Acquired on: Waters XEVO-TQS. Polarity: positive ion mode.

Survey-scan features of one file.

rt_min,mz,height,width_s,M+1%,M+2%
6.34,433.093,1.0e8,10,-,-
6.34,433.028,1.0e8,10,-,-
6.34,432.964,1.0e8,10,-,-
6.34,432.900,1.0e8,10,-,-
6.34,433.349,9.6e7,10,-,-
6.34,432.836,9.6e7,12,-,-
6.34,432.772,8.9e7,10,-,-
6.34,432.708,8.1e7,12,-,-
6.34,433.477,7.0e7,14,-,-
6.34,432.644,6.9e7,12,-,-
6.34,433.541,6.7e7,14,-,-
6.37,167.173,1.1e8,33,-,-
6.37,125.676,7.6e7,33,-,-
6.37,126.189,7.5e7,33,-,-
6.37,125.612,6.9e7,31,-,-
6.37,167.365,5.6e7,35,-,-
6.37,138.933,4.5e7,37,-,-
6.37,126.317,4.4e7,27,-,-
6.37,138.997,4.2e7,35,-,-
6.37,138.804,4.2e7,27,-,-
6.37,139.061,4.0e7,35,-,-
6.37,139.189,4.0e7,37,-,-
6.37,97.819,3.9e7,37,-,-
6.37,97.755,3.6e7,37,-,-
6.37,97.691,3.6e7,35,-,-
6.37,138.612,3.4e7,27,-,-
6.37,98.203,3.3e7,31,-,-
6.41,166.917,1.2e8,31,-,-
6.41,166.661,1.0e8,31,-,-
6.41,167.301,9.2e7,33,-,-
6.41,125.997,8.9e7,33,-,-
6.41,125.805,8.5e7,31,-,-
6.41,125.933,8.3e7,35,-,-
6.41,126.061,8.0e7,33,-,-
6.41,125.740,7.8e7,33,-,-
6.41,125.484,5.1e7,35,-,-
6.41,138.869,4.6e7,24,-,-
6.41,139.125,3.9e7,35,-,-
6.41,256.053,3.8e7,10,-,-
6.41,97.883,3.8e7,35,-,-
6.41,98.011,3.7e7,39,-,-
6.41,139.253,3.6e7,35,-,-
6.44,147.065,1.3e8,22,-,-
6.44,147.130,1.3e8,22,-,-
6.44,145.336,1.3e8,22,-,-
6.44,147.001,1.3e8,22,-,-
6.44,146.809,1.3e8,22,-,-
6.44,146.681,1.3e8,22,-,-
6.44,144.440,1.3e8,22,-,-
6.44,147.194,1.3e8,22,-,-
6.44,166.981,1.3e8,31,-,-
6.44,146.617,1.3e8,22,-,-
6.44,167.045,1.2e8,33,-,-
6.44,166.853,1.2e8,31,-,-
6.44,147.258,1.2e8,27,-,-
6.44,146.553,1.1e8,22,-,-
6.44,166.789,1.1e8,33,-,-
6.44,167.109,1.1e8,33,-,-
6.44,166.725,1.1e8,31,-,-
6.44,167.237,1.1e8,33,-,-
6.44,166.597,9.8e7,31,-,-
6.44,145.400,9.1e7,20,-,-
6.44,147.322,8.5e7,27,-,-
6.44,125.869,8.1e7,35,-,-
6.44,126.125,8.0e7,35,-,-
6.44,166.533,7.8e7,31,-,-
6.44,146.425,6.8e7,27,-,-
6.44,126.253,6.6e7,33,-,-
6.44,125.548,6.4e7,31,-,-
6.44,166.469,5.7e7,35,-,-
6.44,147.386,4.7e7,12,-,-
6.44,255.797,4.1e7,12,-,-
6.44,255.989,4.1e7,10,-,-
6.44,145.465,4.1e7,12,-,-
6.44,97.947,4.0e7,20,-,-
6.44,255.925,4.0e7,10,-,-
6.44,98.075,3.9e7,35,-,-
6.44,138.740,3.9e7,27,-,-
6.44,255.861,3.7e7,10,-,-
6.44,98.139,3.6e7,39,-,-
6.44,125.420,3.5e7,20,-,-
6.44,256.117,3.5e7,12,-,-
6.44,255.605,3.3e7,10,-,-
6.44,255.669,3.3e7,10,-,-
6.44,256.182,3.1e7,12,-,-
6.44,255.541,2.9e7,12,-,-
6.44,255.477,2.9e7,10,-,-
6.44,256.246,2.7e7,10,-,-
6.44,139.317,2.6e7,18,-,-
6.44,98.267,2.6e7,12,-,-
6.44,97.499,2.4e7,12,-,-
6.44,166.405,2.2e7,10,-,-
6.44,167.493,2.0e7,8,-,-
6.44,139.381,1.9e7,12,-,-
6.44,145.785,1.8e7,10,-,-
6.44,145.977,1.7e7,10,-,-
6.47,146.489,1.0e8,16,-,-
6.47,145.913,2.0e7,10,-,-
6.54,447.242,1.0e8,8,-,-
6.54,447.050,1.0e8,8,-,-
6.54,447.178,1.0e8,10,-,-
6.54,447.306,1.0e8,8,-,-
6.54,446.986,9.6e7,8,-,-
6.54,447.370,9.6e7,8,-,-
6.54,446.922,9.5e7,10,-,-
6.54,447.114,9.3e7,8,-,-
6.54,446.794,9.2e7,8,-,-
6.54,447.434,8.9e7,8,-,-
6.54,446.858,8.4e7,10,-,-
6.54,447.498,8.1e7,8,-,-
6.54,446.730,7.8e7,10,-,-
6.54,446.666,6.2e7,8,-,-
6.58,494.236,8.2e7,10,-,-
6.58,147.450,1.9e7,14,-,-
6.61,288.710,1.1e8,6,-,-
6.61,287.749,1.1e8,8,-,-
6.61,288.774,9.6e7,6,-,-
6.64,656.466,1.3e8,16,-,-
6.64,361.895,1.3e8,20,-,-
6.64,362.663,1.3e8,16,-,-
6.64,362.599,1.3e8,18,-,-
6.64,655.378,1.2e8,12,-,-
6.64,362.407,1.2e8,18,-,-
6.64,655.442,1.2e8,14,-,-
6.64,656.402,1.2e8,16,-,-
6.64,657.426,1.2e8,10,-,-
6.64,362.279,1.2e8,16,-,-
6.64,657.554,1.1e8,10,-,-
6.64,657.490,1.1e8,10,-,-
6.64,655.506,1.1e8,14,-,-
6.64,655.570,1.1e8,12,-,-
6.64,655.634,9.9e7,14,-,-
6.64,358.310,9.4e7,16,-,-
6.64,657.618,9.3e7,10,-,-
6.64,656.338,9.1e7,16,-,-
6.64,655.762,9.1e7,10,-,-
6.64,655.698,9.0e7,14,-,-
6.64,655.826,8.5e7,16,-,-
6.64,655.954,7.7e7,20,-,-
6.64,655.890,7.7e7,16,-,-
6.64,656.018,7.6e7,16,-,-
6.64,656.082,7.4e7,16,-,-
6.64,654.353,7.0e7,10,-,-
6.64,657.811,7.0e7,10,-,-
6.64,656.146,7.0e7,18,-,-
6.64,656.274,7.0e7,16,-,-
6.64,657.874,6.9e7,10,-,-
6.64,658.579,6.8e7,10,-,-
6.64,658.643,6.7e7,10,-,-
6.64,656.210,6.5e7,18,-,-
6.64,363.432,6.4e7,18,-,-
6.64,658.771,6.1e7,10,-,-
6.64,658.707,6.0e7,10,-,-
6.64,658.835,6.0e7,10,-,-
6.64,658.451,5.9e7,10,-,-
6.64,363.496,5.4e7,14,-,-
6.64,658.131,5.3e7,12,-,-
6.64,659.155,5.1e7,10,-,-
6.64,658.323,4.7e7,12,-,-
6.64,363.560,4.2e7,12,-,-
6.64,279.553,2.2e7,20,-,-
6.64,278.529,2.0e7,18,-,-
6.68,658.963,6.0e7,12,-,-
6.75,521.830,1.3e8,10,-,-
6.75,569.526,1.3e8,8,-,-
6.75,569.590,1.3e8,8,-,-
6.75,569.654,1.1e8,8,-,-
6.75,569.718,1.0e8,8,-,-
6.75,569.974,5.7e7,10,-,-
6.75,570.038,4.7e7,10,-,-
6.75,570.102,4.3e7,12,-,-
6.75,570.166,4.1e7,10,-,-
6.75,570.294,3.7e7,10,-,-
6.75,570.422,3.4e7,12,-,-
6.75,570.230,3.2e7,10,-,-
6.75,570.358,3.2e7,10,-,-
6.81,769.652,4.0e7,20,-,-
6.81,769.588,3.9e7,16,-,-
6.81,769.716,3.6e7,14,-,-
6.85,767.859,3.5e7,20,-,-
6.85,251.827,2.9e7,12,-,-
6.88,146.489,5.8e7,10,-,-
6.88,145.400,5.5e7,10,-,-
6.88,769.460,5.2e7,18,-,-
6.88,769.524,4.9e7,16,-,-
6.88,147.322,4.7e7,12,-,-
6.88,146.425,4.6e7,8,-,-
6.88,278.593,4.0e7,33,-,-
6.88,144.376,3.4e7,8,-,-
6.88,766.451,3.4e7,20,-,-
6.88,147.386,3.2e7,8,-,-
6.88,769.780,3.1e7,12,-,-
6.88,251.891,3.1e7,12,-,-
6.88,251.955,2.9e7,12,-,-
6.88,252.147,2.8e7,12,-,-
6.88,252.019,2.8e7,12,-,-
6.88,766.003,2.4e7,14,-,-
6.92,784.056,4.3e7,18,-,-
6.98,495.644,1.3e8,10,-,-
7.02,715.812,1.3e8,8,-,-
